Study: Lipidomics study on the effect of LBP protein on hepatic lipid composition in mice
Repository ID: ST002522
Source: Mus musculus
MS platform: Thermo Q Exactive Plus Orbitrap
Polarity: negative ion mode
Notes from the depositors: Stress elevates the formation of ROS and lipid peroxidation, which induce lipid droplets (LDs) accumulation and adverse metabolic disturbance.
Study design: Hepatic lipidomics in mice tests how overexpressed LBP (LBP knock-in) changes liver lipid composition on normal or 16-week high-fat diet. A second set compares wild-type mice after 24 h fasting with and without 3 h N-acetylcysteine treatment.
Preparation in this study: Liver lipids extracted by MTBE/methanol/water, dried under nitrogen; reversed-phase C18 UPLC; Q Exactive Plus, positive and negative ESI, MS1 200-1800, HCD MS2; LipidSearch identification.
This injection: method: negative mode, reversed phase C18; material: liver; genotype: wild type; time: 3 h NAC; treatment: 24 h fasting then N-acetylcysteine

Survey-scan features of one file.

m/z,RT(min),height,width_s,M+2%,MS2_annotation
201.8585,0.72,1.0e6,30,-,
200.8583,0.79,4.0e6,30,-,
258.9006,0.79,1.7e6,28,-,
417.8757,0.81,1.4e6,20,-,
201.8015,0.92,2.9e6,5,-,
319.8170,0.92,1.8e6,5,-,
205.8392,0.92,1.0e6,4,-,
367.9269,0.95,1.3e6,4,-,
250.9512,0.97,1.3e7,5,-,
267.0734,0.97,1.3e7,8,1,
279.0387,0.97,9.9e6,5,29,
512.2687,0.97,2.2e6,8,-,
342.9873,0.97,1.8e6,5,-,
265.0189,0.97,1.3e6,4,-,
251.9509,0.97,1.3e6,5,-,
514.2841,0.99,1.6e7,8,4,
243.0620,0.99,9.8e6,8,1,
357.0550,0.99,8.8e6,5,-,
368.0767,0.99,8.6e6,5,-,
403.0450,0.99,3.5e6,7,4,
215.0323,0.99,2.6e6,7,33,
278.9812,0.99,2.5e6,5,-,
271.0039,0.99,2.0e6,7,9,
293.0488,0.99,1.7e6,6,-,
367.1050,1.01,3.4e6,6,-,
289.0676,1.01,2.0e6,8,-,
498.2895,1.03,3.2e6,9,4,
279.0890,1.03,1.3e6,5,-,
297.1130,1.06,4.9e6,7,-,
348.1386,1.06,2.8e6,7,4,
329.2332,1.15,1.0e6,12,-,
453.2858,1.17,4.0e6,12,5,
271.0975,1.17,3.9e6,10,1,
534.2276,1.17,1.1e6,10,9,
407.2803,1.21,2.4e6,14,4,
265.1478,1.23,1.2e6,11,5,
293.1758,1.26,2.0e6,11,2,C17H25O4-
666.0603,1.33,1.2e6,12,13,
619.2891,1.42,4.7e6,12,-,LPI 20:4; C29H49O12P [M-H]-
239.1650,1.46,1.7e6,11,-,
484.3280,1.46,1.3e6,11,5,
315.2539,1.46,9.9e5,11,-,
317.2120,1.46,9.5e5,10,-,
386.2370,1.49,2.9e6,11,-,
562.3156,1.49,2.4e6,11,-,LPC 18:3; C26H48NO7P [M+HCOO]-
391.2855,1.49,1.3e6,10,-,
325.1842,1.49,1.0e6,12,-,
507.2727,1.51,5.1e6,12,5,
1179.6634,1.51,1.9e6,11,25,
680.3183,1.51,1.3e6,11,-,C32H52NNaO11P-
552.3098,1.53,3.0e6,12,6,C29H47NO7P-
512.2990,1.53,1.2e6,12,-,LPC 14:0; C22H46NO7P [M+HCOO]-
612.3310,1.55,1.2e8,12,-,LPC 22:6; C30H50NO7P [M+HCOO]-
656.3200,1.55,1.5e6,12,-,
592.2662,1.55,1.4e6,13,-,
295.2277,1.58,3.4e6,12,-,C18H31O3-
343.2276,1.58,2.8e6,12,-,
1091.6116,1.58,2.7e6,9,29,
327.2329,1.58,1.2e6,12,-,C22H31O2-
527.2870,1.58,1.2e6,8,-,
1155.6634,1.58,1.1e6,8,25,
524.2781,1.60,1.9e8,11,-,
588.3312,1.60,4.8e7,12,6,LPC 20:4; C28H50NO7P [M+HCOO]-
241.1806,1.60,1.6e6,9,-,
1067.6108,1.60,1.5e6,8,29,
1131.6644,1.60,1.3e6,11,-,
447.2516,1.60,1.2e6,12,-,
538.3149,1.62,9.4e6,13,5,
624.2042,1.62,1.3e6,8,-,
1049.5648,1.62,1.1e6,9,-,
362.2370,1.62,1.1e6,11,-,
528.3090,1.62,1.0e6,11,-,C27H47NO7P-
319.2277,1.64,6.3e6,12,-,FA 20:4;O; C20H32O3 [M-H]-
500.2783,1.66,3.2e7,12,5,
1043.6117,1.66,1.8e6,12,27,
267.1965,1.69,2.1e6,12,-,
450.2624,1.69,1.7e6,10,-,LPE 16:1; C21H42NO7P [M-H]-
339.1998,1.69,1.2e6,13,-,
564.3308,1.71,8.4e7,15,6,LPC 18:2; C26H50NO7P [M+HCOO]-
504.3097,1.71,2.9e6,13,-,C25H47NO7P-
1083.6639,1.71,9.9e5,11,32,
614.3437,1.73,1.2e7,27,-,LPC 22:5; C30H52NO7P [M+HCOO]-
483.2728,1.73,8.5e6,12,8,LPG 16:0; C22H45O9P [M-H]-
509.2883,1.73,4.0e6,16,-,
486.3434,1.73,1.9e6,11,-,
388.2527,1.73,1.5e6,11,-,
297.2432,1.73,1.5e6,13,-,
279.2327,1.73,1.1e6,13,-,
476.2782,1.75,3.0e7,13,5,C23H44NO7P [M-H]-
590.3473,1.80,4.8e6,13,7,LPC 20:3; C28H52NO7P [M+HCOO]-
640.3626,1.82,9.8e5,12,-,LPC 24:6; C32H54NO7P [M+HCOO]-
552.3311,1.84,1.2e6,12,-,
526.2939,1.87,1.5e7,15,-,
502.2946,1.91,1.7e6,13,-,
616.3622,1.93,2.3e6,13,-,LPC 22:4; C30H54NO7P [M+HCOO]-
444.3329,1.96,1.2e6,12,-,
255.2328,1.98,1.4e6,13,-,
269.2121,1.98,1.3e6,13,-,C16H29O3-
539.2494,1.98,1.1e6,12,-,
540.3303,2.00,2.1e8,12,5,
480.3097,2.00,8.1e6,12,5,
1035.6644,2.00,5.3e6,8,18,
460.2834,2.00,4.5e6,11,4,
529.2937,2.00,9.9e5,8,-,
608.3189,2.02,1.6e6,13,-,
531.3110,2.02,1.0e6,9,-,
470.3487,2.04,2.1e6,12,-,
1061.6800,2.04,2.1e6,12,23,
281.2484,2.04,2.0e6,14,-,
528.3098,2.04,1.8e6,12,32,
947.6115,2.04,1.6e6,10,16,
295.2277,2.07,3.2e6,12,-,
557.3271,2.07,9.9e5,10,-,
566.3465,2.09,5.2e7,14,6,LPC 18:1; C26H52NO7P [M+HCOO]-
452.2783,2.09,5.1e7,12,4,
506.3249,2.09,1.6e6,15,-,
973.6276,2.14,1.2e6,11,18,
478.2938,2.18,5.5e7,12,4,C23H45NO7P-
592.3626,2.18,1.1e6,18,-,LPC 20:2; C28H54NO7P [M+HCOO]-
599.3209,2.20,4.2e6,14,8,LPI 18:0; C27H53O12P [M-H]-
524.3356,2.23,6.3e6,12,5,C25H51NO8P-
546.2815,2.23,1.0e6,15,-,C24H46NNaO9P-
554.3465,2.31,3.4e6,12,6,
511.3039,2.31,2.5e6,12,6,LPG 18:0; C24H49O9P [M-H]-
550.3516,2.31,1.1e6,12,-,
436.2833,2.38,1.7e7,12,3,C21H43NO6P-
351.1268,2.41,1.3e6,10,3,
453.1949,2.43,1.7e6,12,7,
271.2278,2.43,1.1e6,11,-,
452.1873,2.43,1.0e6,12,-,
462.2990,2.45,1.2e7,12,4,C23H45NO6P-
466.2937,2.45,2.8e6,12,5,LPE 17:0; C22H46NO7P [M-H]-
401.1425,2.45,2.4e6,11,4,
533.3265,2.45,1.3e6,11,4,
715.5335,2.45,1.1e6,12,10,
647.3046,2.45,1.1e6,11,12,
297.2433,2.59,2.0e6,12,-,
673.3200,2.59,1.2e6,7,15,
377.1425,2.66,3.9e6,11,3,
559.3427,2.68,1.8e6,12,6,
568.3620,2.75,1.0e8,12,6,
508.3408,2.75,3.4e6,12,5,C25H51NO7P-
1091.7268,2.75,2.1e6,8,23,
636.3500,2.75,2.0e6,12,-,
585.3583,2.77,6.7e6,10,6,
539.3525,2.77,2.2e6,10,-,C29H51N2O5S-
395.2202,2.77,1.3e6,7,-,
271.2278,2.79,1.0e6,15,-,C16H31O3-
754.3910,2.82,2.6e6,11,18,
594.3783,2.82,1.9e6,12,8,LPC 20:1; C28H56NO7P [M+HCOO]-
472.1555,2.82,1.0e6,12,-,
655.4738,2.82,1.0e6,10,9,C44H63O4-
450.2993,2.82,9.7e5,11,-,C22H45NO6P-
738.3962,2.82,9.6e5,10,21,
327.2329,2.84,2.1e7,11,3,C22H31O2-
1003.6742,2.86,2.2e6,10,17,
514.1663,2.86,1.4e6,12,-,
427.1581,2.88,9.9e6,15,5,
480.3094,2.91,1.8e8,14,4,
961.6275,2.91,3.4e6,9,14,C46H95N2O14P2-
428.1864,2.91,1.4e6,11,-,
548.2971,3.00,3.7e6,19,6,
429.1949,3.00,3.1e6,18,5,
506.3250,3.02,3.2e6,14,-,
455.2105,3.02,1.4e6,16,-,
724.4591,3.04,1.1e6,11,19,
667.5336,3.09,1.4e7,10,9,
666.5370,3.09,3.2e6,10,-,
303.2328,3.11,1.0e7,10,3,
403.1581,3.11,1.0e7,12,5,
735.5209,3.11,2.0e6,10,10,
706.3909,3.11,9.5e5,10,19,
353.1424,3.13,1.3e6,14,-,
429.1738,3.20,2.9e6,8,5,
329.2485,3.22,3.6e6,9,-,
692.5524,3.22,2.2e6,18,-,
693.5491,3.25,9.3e6,18,10,
719.5648,3.25,8.0e6,8,12,
761.5365,3.25,2.8e6,11,13,
787.5524,3.25,2.8e6,9,15,
585.3588,3.25,2.1e6,11,-,
718.5683,3.25,1.9e6,8,-,
379.1581,3.27,2.2e7,19,3,
582.3783,3.27,3.7e6,11,7,LPC 19:0; C27H56NO7P [M+HCOO]-
435.2880,3.27,3.4e6,9,2,
265.1478,3.27,3.3e6,15,6,
524.2784,3.27,1.5e6,13,-,LPE 22:6; C27H44NO7P [M-H]-
293.1757,3.27,1.3e6,60,-,C17H25O4-
437.3083,3.27,9.7e5,15,-,
477.3046,3.27,9.5e5,8,-,
231.9313,3.29,5.3e6,13,-,
466.1662,3.29,3.7e6,12,7,
463.2889,3.29,2.7e6,9,-,
362.8754,3.29,1.1e6,11,8,
424.1559,3.31,3.2e6,20,6,
643.3989,3.31,1.4e6,15,-,
464.3144,3.33,5.7e7,11,4,C23H47NO6P-
279.2328,3.33,1.0e7,13,2,
658.3913,3.33,5.4e6,17,14,
377.1638,3.33,1.2e6,17,-,
206.9722,3.33,1.0e6,13,-,
532.3021,3.36,1.6e6,12,5,
642.3964,3.38,2.5e6,16,-,
398.1320,3.38,1.3e6,17,34,
299.2590,3.40,1.1e6,9,-,
490.3302,3.40,9.5e5,9,-,C25H49NO6P-
494.3253,3.42,4.7e6,14,5,LPE 19:0; C24H50NO7P [M-H]-
561.3581,3.49,1.1e7,11,6,C28H53N2O7S-
515.3522,3.49,4.5e6,11,4,
551.3294,3.49,3.4e6,10,35,
675.3357,3.54,2.7e6,8,15,
429.1738,3.54,2.4e6,11,5,
329.2485,3.56,1.6e6,12,3,
587.3741,3.63,1.2e7,8,7,
577.3453,3.63,4.9e6,10,35,
541.3679,3.63,4.4e6,8,5,C29H53N2O5S-
604.3645,3.63,2.3e6,10,8,
277.1226,3.63,1.6e6,18,4,
701.3512,3.65,7.3e6,11,17,
405.1738,3.65,4.5e6,11,4,
655.3617,3.65,1.1e6,11,7,
465.3042,3.81,5.5e6,11,3,
727.3671,3.88,1.1e6,11,18,
431.1895,4.07,3.6e6,8,6,
331.2642,4.12,1.3e6,11,2,
792.5869,4.19,2.2e6,10,-,
508.3408,4.19,1.0e6,12,4,
355.1581,4.21,1.4e7,12,3,
610.3911,4.21,3.7e6,11,11,
594.3965,4.21,2.1e6,10,-,
400.1559,4.21,2.1e6,12,4,
442.1664,4.21,1.5e6,11,5,
374.1321,4.21,1.2e6,12,31,
293.1758,4.21,1.2e6,33,-,C17H25O4-
790.5871,4.21,1.1e6,10,-,
502.2235,4.21,1.1e6,10,5,
255.2328,4.23,1.6e6,12,-,
636.4069,4.30,1.3e6,7,12,
426.1716,4.35,1.7e6,20,6,
479.3199,4.35,1.1e6,9,-,
381.1738,4.37,1.3e7,19,-,
662.4226,4.37,2.7e6,13,14,
362.8752,4.37,1.1e6,11,6,
231.9313,4.39,6.4e6,22,-,
451.3252,4.39,4.3e6,13,4,
468.1819,4.39,3.0e6,11,9,
480.3089,4.39,1.5e6,12,6,
281.2484,4.41,6.9e6,11,2,
265.1478,4.41,2.9e6,24,5,
357.2798,4.41,1.1e6,8,-,
723.5960,4.44,4.1e7,11,11,
722.5995,4.44,9.2e6,11,-,
791.5837,4.44,4.4e6,15,-,
457.2263,4.46,1.8e6,12,5,
407.1895,4.71,1.8e6,13,3,
736.5197,4.83,1.3e6,11,14,
703.3670,5.06,1.6e6,11,16,
729.3828,5.16,1.9e6,10,17,
615.4055,5.16,1.0e6,10,9,
443.2475,5.54,2.9e6,8,9,
865.5031,5.56,2.4e6,10,17,
383.1895,5.84,1.3e7,9,3,
479.3563,5.84,9.4e6,8,3,
841.5029,5.84,4.2e6,7,15,PG 42:10; C48H75O10P [M-H]-
428.1872,5.84,1.0e6,9,5,
231.9313,5.86,3.4e6,8,-,
666.4539,5.86,2.7e6,8,15,
265.1478,5.86,2.0e6,11,4,
470.1976,5.86,1.2e6,7,6,
283.2641,5.86,1.1e6,9,-,
402.1634,5.86,9.6e5,9,29,
913.5843,5.93,1.4e6,7,-,
961.6058,5.95,7.2e6,5,20,
409.2051,5.95,5.8e6,7,4,
915.5994,5.95,5.3e6,5,20,
951.5771,5.95,4.8e6,7,44,
978.5960,5.95,1.9e6,7,20,
817.5032,6.00,5.2e6,8,15,
505.3324,6.07,1.6e6,7,7,
793.5032,6.28,1.1e6,8,14,
769.5030,6.44,2.3e6,8,13,
872.5453,6.70,2.4e6,14,15,PC 40:9; C48H78NO8P [M+HCOO]-
881.5191,6.70,1.6e6,7,15,
817.5033,6.70,1.3e6,8,-,PG 40:8; C46H75O10P [M-H]-
819.5189,6.84,1.8e6,7,15,
857.5190,6.86,1.2e6,7,13,PI 36:4; C45H79O13P [M-H]-
922.5613,6.96,7.5e6,7,19,PC 44:12; C52H80NO8P [M+HCOO]-
784.4929,7.00,2.7e6,7,14,
798.5297,7.00,1.7e6,8,14,
848.5453,7.02,2.6e6,8,17,PC 38:7; C46H78NO8P [M+HCOO]-
795.5188,7.12,1.0e6,7,14,PG 38:5; C44H77O10P [M-H]-
822.5301,7.14,4.0e6,8,-,PC 36:6; C44H76NO8P [M+HCOO]-
769.5029,7.19,6.0e6,7,-,
881.5191,7.19,4.0e6,8,22,
824.5452,7.21,5.1e6,7,15,PC 36:5; C44H78NO8P [M+HCOO]-
898.5609,7.26,1.1e7,7,19,PC 42:10; C50H80NO8P [M+HCOO]-
834.5087,7.26,5.9e6,7,17,
655.4220,7.26,1.0e6,7,10,
771.5185,7.28,4.5e6,7,12,
907.5355,7.30,1.6e6,8,17,PI 40:7; C49H81O13P [M-H]-
745.5506,7.33,2.2e6,8,13,SM 34:2;O2; C39H77N2O6P [M+HCOO]-
924.5768,7.35,1.4e6,7,18,PC 44:11; C52H82NO8P [M+HCOO]-
848.5451,7.37,1.6e7,12,16,PC 38:7; C46H78NO8P [M+HCOO]-
916.5327,7.37,9.8e5,12,16,C48H80NNaO12P-
798.5299,7.44,1.9e6,6,-,PC 34:4; C42H76NO8P [M+HCOO]-
857.5191,7.47,2.8e7,7,15,
793.5029,7.47,2.6e6,7,-,PG 38:6; C44H75O10P [M-H]-
874.5606,7.51,1.1e8,7,17,
1704.1213,7.51,1.6e6,6,73,
942.5489,7.51,1.6e6,11,19,
218.6402,7.51,1.3e6,7,-,
810.5086,7.56,6.4e6,7,15,PE 42:10; C47H74NO8P [M-H]-
760.4926,7.58,9.1e6,8,14,
883.5343,7.60,2.2e7,7,15,
824.5455,7.60,5.9e6,12,-,PC 36:5; C44H78NO8P [M+HCOO]-
848.5451,7.63,4.6e6,7,-,
774.5296,7.63,4.5e6,7,13,PC 32:2; C40H76NO8P [M+HCOO]-
833.5192,7.65,1.4e7,7,13,
836.5249,7.65,2.2e6,4,-,
909.5507,7.65,1.1e6,8,20,PI 40:6; C49H83O13P [M-H]-
836.5461,7.72,6.0e6,6,14,PC 37:6; C45H78NO8P [M+HCOO]-
924.5768,7.74,1.0e6,7,29,PC 44:11; C52H82NO8P [M+HCOO]-
859.5345,7.77,1.1e7,7,15,
769.5031,7.77,2.6e6,6,16,PG 36:4; C42H75O10P [M-H]-
733.5508,7.77,1.7e6,7,13,
786.5084,7.81,1.1e8,7,13,
900.5766,7.81,3.4e6,7,19,PC 42:9; C50H82NO8P [M+HCOO]-
854.4961,7.81,1.2e6,12,16,C46H74NNaO10P-
1574.0226,7.81,9.7e5,7,53,
850.5607,7.84,4.4e7,8,16,PC 38:6; C46H80NO8P [M+HCOO]-
1592.0689,7.84,9.7e5,7,57,
825.5490,7.86,2.9e6,8,-,
800.5452,7.88,1.4e7,18,13,PC 34:3; C42H78NO8P [M+HCOO]-
876.5761,7.90,8.2e6,7,16,PC 40:7; C48H82NO8P [M+HCOO]-
736.4928,7.90,3.0e6,7,12,PE 36:5; C41H72NO8P [M-H]-
862.5610,7.90,2.6e6,8,16,
760.4926,7.93,4.4e6,7,-,C43H71NO8P-
745.5031,7.95,2.5e7,7,11,
826.5608,8.02,8.3e7,7,14,
894.5481,8.02,1.6e6,11,16,
206.6402,8.02,1.0e6,7,-,
763.5614,8.02,1.0e6,7,-,
836.5228,8.02,1.0e6,5,-,PE 44:11; C49H76NO8P [M-H]-
1608.1212,8.02,9.6e5,7,56,
771.5187,8.04,4.1e6,9,-,
748.4916,8.04,1.5e6,7,14,PE 37:6; C42H72NO8P [M-H]-
871.5344,8.06,3.3e6,8,16,PI 37:4; C46H81O13P [M-H]-
885.5504,8.06,2.6e6,7,17,PI 38:4; C47H83O13P [M-H]-
915.6000,8.09,1.9e6,6,20,
1191.7707,8.09,1.8e6,7,36,
961.6059,8.09,1.1e6,6,23,
969.6109,8.09,9.7e5,6,-,
812.5232,8.11,8.7e6,7,15,
712.4928,8.11,1.7e6,10,10,PE 34:3; C39H72NO8P [M-H]-
762.5082,8.13,2.2e7,7,13,PE 38:6; C43H74NO8P [M-H]-
773.5334,8.13,2.3e6,8,-,PG 36:2; C42H79O10P [M-H]-
788.5232,8.18,6.0e6,10,-,PE 40:7; C45H76NO8P [M-H]-
736.4928,8.18,2.5e6,7,-,PE 36:5; C41H72NO8P [M-H]-
774.5069,8.18,2.5e6,7,13,PE 39:7; C44H74NO8P [M-H]-
800.5453,8.20,1.4e7,7,15,PC 34:3; C42H78NO8P [M+HCOO]-
838.5611,8.20,1.5e6,10,16,PC 37:5; C45H80NO8P [M+HCOO]-
902.5924,8.25,1.9e6,7,19,PC 42:8; C50H84NO8P [M+HCOO]-
918.5488,8.29,1.9e6,11,-,C48H82NNaO12P-
850.5604,8.31,4.0e8,8,16,PC 38:6; C46H80NO8P [M+HCOO]-
1656.1226,8.31,1.1e7,5,56,
212.6401,8.31,4.5e6,8,-,
212.8909,8.31,2.3e6,8,-,
212.6467,8.31,1.9e6,8,-,
791.5424,8.31,1.4e6,8,-,
924.5606,8.31,1.1e6,7,-,
212.8975,8.31,1.0e6,8,-,
909.5505,8.34,1.3e7,11,20,PI 40:6; C49H83O13P [M-H]-
747.5664,8.38,4.1e7,7,11,
814.5623,8.38,1.2e6,7,41,
1553.1265,8.38,1.1e6,4,-,
1682.1378,8.40,9.6e5,8,63,
876.5764,8.42,5.3e7,8,17,PC 40:7; C48H82NO8P [M+HCOO]-
770.5134,8.42,2.0e7,11,16,C45H74NO7P [M-H]-
738.5085,8.42,1.7e7,12,10,
894.5506,8.42,1.0e7,7,18,
788.5234,8.42,6.1e6,7,-,
812.5243,8.42,3.4e6,7,-,PE 42:9; C47H76NO8P [M-H]-
750.5296,8.42,2.7e6,7,12,PC 30:0; C38H76NO8P [M+HCOO]-
950.5772,8.42,2.6e6,6,16,
778.5390,8.42,1.7e6,7,-,
809.5185,8.42,1.4e6,8,17,
844.5505,8.42,1.3e6,6,14,
838.5398,8.45,2.2e7,7,19,
762.5083,8.45,9.6e6,5,14,
744.4980,8.45,8.1e6,5,17,C43H71NO7P-
786.5082,8.45,2.3e6,7,-,
531.3498,8.45,1.9e6,5,-,
383.3531,8.45,1.1e6,8,-,
720.4980,8.45,1.1e6,5,-,
920.5667,8.47,1.2e7,7,16,
691.5398,8.47,1.3e6,7,-,C37H77N2O7P [M-H]-
586.5060,8.47,1.1e6,6,-,
265.1478,8.47,1.1e6,7,-,
530.2704,8.47,1.0e6,8,-,
759.5189,8.49,1.9e6,7,10,PG 35:2; C41H77O10P [M-H]-
